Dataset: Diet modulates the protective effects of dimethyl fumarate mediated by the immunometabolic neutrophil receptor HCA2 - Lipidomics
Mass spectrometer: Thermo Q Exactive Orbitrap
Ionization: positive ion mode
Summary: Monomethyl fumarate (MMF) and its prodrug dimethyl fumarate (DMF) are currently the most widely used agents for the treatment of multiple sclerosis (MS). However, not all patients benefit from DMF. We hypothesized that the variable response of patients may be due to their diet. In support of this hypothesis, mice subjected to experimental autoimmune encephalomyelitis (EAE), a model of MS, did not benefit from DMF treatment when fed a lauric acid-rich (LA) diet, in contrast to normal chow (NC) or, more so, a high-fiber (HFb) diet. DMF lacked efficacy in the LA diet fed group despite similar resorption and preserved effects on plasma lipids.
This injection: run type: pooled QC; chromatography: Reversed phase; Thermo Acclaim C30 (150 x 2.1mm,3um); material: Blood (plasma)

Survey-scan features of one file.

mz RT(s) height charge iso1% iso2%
821.650 871 2.1e6 - - -
730.574 871 1.5e6 1 49 -
1484.919 871 9.6e5 1 77 -
640.623 871 8.6e5 1 45 -
889.638 871 6.0e5 1 47 -
1008.702 871 5.7e5 - - -
1506.901 871 5.2e5 1 83 -
1502.948 871 3.9e5 - - -
752.557 871 3.5e5 1 38 -
313.273 871 3.1e5 - - -
622.612 871 3.0e5 - - -
1030.684 871 2.8e5 - - -
853.647 871 2.5e5 - - -
685.498 871 2.4e5 1 52 -
615.569 871 2.0e5 - - -
577.518 874 4.0e6 1 41 10
612.556 874 2.4e6 1 41 10
1147.981 874 1.1e6 1 91 -
1212.033 874 4.1e5 1 86 -
854.659 874 3.0e5 - - -
627.534 874 2.7e5 - - -
774.540 874 2.5e5 - - -
806.605 877 5.1e6 1 53 -
667.526 877 1.6e6 1 43 10
828.587 877 9.7e5 1 55 -
617.585 877 7.9e5 1 41 11
850.570 877 7.7e5 1 43 15
1238.050 877 7.5e5 1 113 -
665.586 877 7.1e5 1 39 -
662.571 877 4.7e5 1 50 -
1174.000 877 4.4e5 - - -
972.733 877 3.3e5 - - -
719.557 877 3.2e5 - - -
838.591 877 3.2e5 1 51 -
816.607 877 3.1e5 1 66 -
994.714 877 2.7e5 - - -
918.557 877 2.5e5 - - -
957.627 877 2.4e5 1 53 -
564.498 877 2.4e5 - - -
833.637 877 2.1e5 1 72 -
864.605 877 2.0e5 1 57 -
860.575 877 1.8e5 - - -
774.636 879 6.6e6 1 48 14
603.534 879 6.0e6 1 42 9
850.667 879 5.5e6 1 53 13
638.571 879 4.4e6 1 49 11
1228.028 879 2.9e6 1 80 39
1163.976 879 2.0e6 1 75 32
339.289 879 9.0e5 1 21 -
1264.064 879 6.0e5 1 79 -
659.500 879 5.6e5 1 48 -
621.545 879 2.5e5 - - -
711.513 879 2.4e5 - - -
986.546 879 2.1e5 - - -
1254.043 881 6.8e6 1 86 38
649.479 881 5.7e6 1 40 -
411.346 881 5.1e6 1 27 -
656.581 881 4.3e6 1 43 -
439.377 881 3.9e6 1 29 -
701.492 881 5.2e5 1 41 -
796.618 883 1.1e6 1 44 -
802.573 883 9.3e5 1 56 -
794.641 883 5.9e5 - - -
892.678 883 2.4e5 - - -
780.589 886 5.7e6 1 54 -
1456.201 886 2.2e6 1 100 56
828.643 886 1.7e6 1 53 -
798.636 886 1.4e6 - - -
1594.266 886 1.0e6 - - -
1107.615 886 8.2e5 1 67 25
872.649 886 8.2e5 1 63 -
914.619 886 4.7e5 - - -
770.603 886 4.0e5 - - -
916.678 886 4.0e5 - - -
1242.002 889 4.2e6 2 172 -
846.632 889 3.6e6 1 62 -
851.637 889 3.5e6 1 47 21
836.165 889 2.6e6 1 20 -
1446.180 889 2.4e6 1 111 50
1716.328 889 2.3e6 1 118 72
1275.997 889 2.1e6 2 197 -
776.591 889 1.7e6 1 43 -
920.642 889 1.4e6 1 52 -
795.674 889 1.1e6 1 55 -
1659.309 889 9.2e5 1 112 -
1637.327 889 9.2e5 - - -
1309.990 889 8.6e5 2 163 -
872.731 889 7.6e5 1 37 -
1244.503 889 7.0e5 - - -
1343.988 889 6.5e5 2 153 -
1272.486 889 6.0e5 - - -
517.460 889 6.0e5 - - -
897.633 889 5.8e5 - - -
1141.427 889 5.3e5 2 89 -
1271.484 889 4.4e5 - - -
850.628 889 4.0e5 - - -
937.646 889 3.8e5 2 65 -
780.552 889 3.7e5 1 55 -
913.608 889 3.1e5 - - -
862.627 889 3.1e5 - - -
